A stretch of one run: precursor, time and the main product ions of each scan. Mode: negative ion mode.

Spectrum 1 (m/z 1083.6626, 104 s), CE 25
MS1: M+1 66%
504.3097:100 279.2328:78 564.3292:8 301.2375:4

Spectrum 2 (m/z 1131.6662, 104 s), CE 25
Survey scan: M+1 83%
528.3100:100 552.3105:91 504.3100:84 303.2332:79 279.2327:68 327.2328:53 283.2431:20 301.2196:15 612.3322:7 168.0444:7 242.0783:6 705.6912:5 139.0306:5 287.0976:5

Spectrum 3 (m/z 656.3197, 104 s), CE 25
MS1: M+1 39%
112.9846:100 327.2325:19 656.3151:14 279.2328:12 524.2793:12 283.2438:6 268.0596:6 196.0374:5 303.2331:5 476.2819:4 473.0895:3 230.0293:3 307.2258:3

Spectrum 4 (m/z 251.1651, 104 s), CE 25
251.1655:100 232.9409:7 206.9603:3 151.0255:2 207.1375:2 99.9252:2 205.1585:2 207.1038:2 121.9396:1 150.0178:1

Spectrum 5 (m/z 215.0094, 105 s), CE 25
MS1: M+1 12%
215.0094:100 215.1279:1 214.9608:1 215.0580:1 215.0483:1

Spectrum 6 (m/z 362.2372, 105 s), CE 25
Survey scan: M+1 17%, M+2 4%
362.2371:100 362.1319:1 362.3449:1

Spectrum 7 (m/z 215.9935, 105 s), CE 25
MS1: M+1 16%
215.9934:100 144.0083:2

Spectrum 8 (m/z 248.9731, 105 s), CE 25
248.9730:100 151.0252:1

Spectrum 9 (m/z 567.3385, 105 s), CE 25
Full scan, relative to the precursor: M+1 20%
507.3191:100 280.2365:93 281.2394:55 282.2415:44 279.2327:39 506.3159:18 505.3138:14 227.8654:10 301.2207:7 272.2845:4 144.8876:4 188.7712:4 219.8838:4

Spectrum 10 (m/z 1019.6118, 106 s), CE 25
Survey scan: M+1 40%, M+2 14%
303.2328:100 500.2780:62 279.2331:27 476.2782:16 214.0477:5 259.2426:5 226.9596:4

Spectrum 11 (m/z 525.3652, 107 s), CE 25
328.2362:100 284.2465:41 327.2326:26 525.3663:18 283.2431:12 214.0482:10 196.0374:8 230.1989:5 140.0108:3

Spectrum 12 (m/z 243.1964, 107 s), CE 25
110.0237:100 200.0558:81 243.1964:55 152.0343:29 140.0342:18 153.0296:18 111.0189:12 82.0286:7 174.9556:7 122.0237:5

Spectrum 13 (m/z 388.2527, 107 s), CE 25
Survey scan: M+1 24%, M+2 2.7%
388.2527:100 97.0605:1 97.0681:1 227.0609:1

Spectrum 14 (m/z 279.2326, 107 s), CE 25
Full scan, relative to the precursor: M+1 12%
279.2328:100 243.0616:2 115.9194:1 189.0585:1 116.9270:1 145.9947:1

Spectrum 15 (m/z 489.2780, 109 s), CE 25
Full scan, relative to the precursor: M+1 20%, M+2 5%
283.1104:100 489.2739:8

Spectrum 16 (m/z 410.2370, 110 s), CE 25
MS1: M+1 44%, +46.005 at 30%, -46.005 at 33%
410.2367:100 227.1918:9 227.2158:8 301.2068:8

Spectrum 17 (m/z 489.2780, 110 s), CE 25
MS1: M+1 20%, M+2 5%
283.1106:100 284.1139:94 180.0661:47 279.2316:14 446.3076:5 283.0745:4 259.8923:3 128.0399:3

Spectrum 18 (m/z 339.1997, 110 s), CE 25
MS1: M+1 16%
339.1998:100 227.1129:2 227.0890:2 301.2238:1 257.1862:1 89.0068:1 296.8093:1

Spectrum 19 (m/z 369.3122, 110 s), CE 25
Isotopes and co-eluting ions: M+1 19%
369.3121:100 131.0816:38 325.3218:6 226.8496:2 301.2203:2

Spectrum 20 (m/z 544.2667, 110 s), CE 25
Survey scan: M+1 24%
152.9950:100 279.2329:63 476.2777:30 457.2365:29 544.2681:9 171.0057:7 301.2249:4 457.3035:4 78.9581:3

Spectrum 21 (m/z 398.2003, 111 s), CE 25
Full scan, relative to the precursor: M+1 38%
115.9197:100 116.9276:9 99.9245:7 100.9326:6 301.2156:4

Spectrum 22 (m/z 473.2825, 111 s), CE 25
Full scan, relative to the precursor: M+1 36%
473.2827:100 301.2263:3 293.2119:1 99.9245:1 413.4203:1 150.9098:1 388.2493:1 110.9327:1 144.8900:1 143.0762:1 96.0831:1 97.0579:1

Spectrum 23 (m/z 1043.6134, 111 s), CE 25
303.2328:100 524.2804:88 327.2341:75 500.2780:56 279.2334:41 227.8364:37 283.2423:28 476.2788:22 273.8761:18 372.8308:17 875.2562:17 497.7686:15 214.0500:14

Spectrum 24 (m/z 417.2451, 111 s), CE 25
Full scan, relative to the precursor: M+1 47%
417.2446:100 131.0818:13 115.9199:11 208.8113:7 131.0709:6 97.1043:6

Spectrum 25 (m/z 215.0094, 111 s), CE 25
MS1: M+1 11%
215.0093:100 215.1279:1 214.9603:1 214.9702:1

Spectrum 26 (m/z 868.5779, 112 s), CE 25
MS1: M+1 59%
824.5507:100 868.5759:61 794.5430:32 301.2057:10 301.2400:10 552.4133:7 323.9376:6

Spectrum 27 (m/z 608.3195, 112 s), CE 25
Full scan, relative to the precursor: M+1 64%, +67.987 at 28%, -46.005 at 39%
112.9844:100 255.2307:23 608.3265:18 301.2297:17 145.0495:16 110.9450:15 247.9610:14 421.3896:13

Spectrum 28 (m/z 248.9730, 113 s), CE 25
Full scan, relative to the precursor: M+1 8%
248.9730:100 112.9849:1 151.0250:1 154.9738:1

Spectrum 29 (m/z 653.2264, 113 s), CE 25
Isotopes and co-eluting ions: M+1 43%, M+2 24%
115.9197:100 158.9747:73 158.9883:9 301.2187:6 228.9916:6 501.2949:6 131.9188:5

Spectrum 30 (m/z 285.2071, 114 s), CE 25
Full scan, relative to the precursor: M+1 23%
285.2067:100 75.0073:18 195.0909:8

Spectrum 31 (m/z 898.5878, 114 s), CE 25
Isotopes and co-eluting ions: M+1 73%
854.5591:100 898.5903:49 824.5515:40 794.5412:16 301.2216:9 810.7349:8 688.4473:8 110.9382:7 147.9162:7 403.3943:7 112.9146:7 128.0757:7 128.1448:7

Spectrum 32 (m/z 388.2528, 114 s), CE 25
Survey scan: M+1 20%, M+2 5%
388.2526:100 97.0608:1 97.0675:1

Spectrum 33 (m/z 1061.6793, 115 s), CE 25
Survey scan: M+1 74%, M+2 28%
480.3095:100 506.3250:95 281.2484:82 255.2328:43 540.3280:10 566.3476:9 301.2278:7 281.2125:4 224.0688:4 506.4114:3

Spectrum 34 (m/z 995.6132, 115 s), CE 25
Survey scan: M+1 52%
303.2324:100 500.2789:68 259.2425:7 301.2144:5 279.2309:4 822.1323:4 303.1937:3

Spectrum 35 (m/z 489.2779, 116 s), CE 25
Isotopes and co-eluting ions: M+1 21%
283.1104:100

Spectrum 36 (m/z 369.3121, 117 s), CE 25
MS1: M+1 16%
369.3123:100 131.0816:38 325.3227:6 351.2672:1

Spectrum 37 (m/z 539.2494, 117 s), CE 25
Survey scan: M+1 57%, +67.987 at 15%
493.2435:100 225.0478:13 335.1536:10 224.1321:10 301.2278:9 283.2403:5 146.9212:5 536.2850:5 240.1374:5 129.9557:5

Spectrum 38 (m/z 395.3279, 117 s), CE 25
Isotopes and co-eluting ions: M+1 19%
395.3281:100 131.0816:43 351.3372:5 301.2239:2 227.0979:2 116.9273:1

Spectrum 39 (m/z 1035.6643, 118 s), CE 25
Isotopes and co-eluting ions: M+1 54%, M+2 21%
480.3093:100 255.2328:37 540.3304:8

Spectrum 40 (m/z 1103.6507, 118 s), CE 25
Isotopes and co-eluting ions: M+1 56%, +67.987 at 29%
112.9846:100 480.3107:19 255.2320:8

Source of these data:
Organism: Mus musculus
Acquired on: Thermo Q Exactive Plus Orbitrap
This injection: method: negative mode, reversed phase C18; genotype: wild type; material: liver; treatment: 24 h fasting then N-acetylcysteine; time: 3 h NAC; chromatography: Reversed phase; ACQUITY UPLC CSH C18 (100 x 2.1mm,1.7um)
Data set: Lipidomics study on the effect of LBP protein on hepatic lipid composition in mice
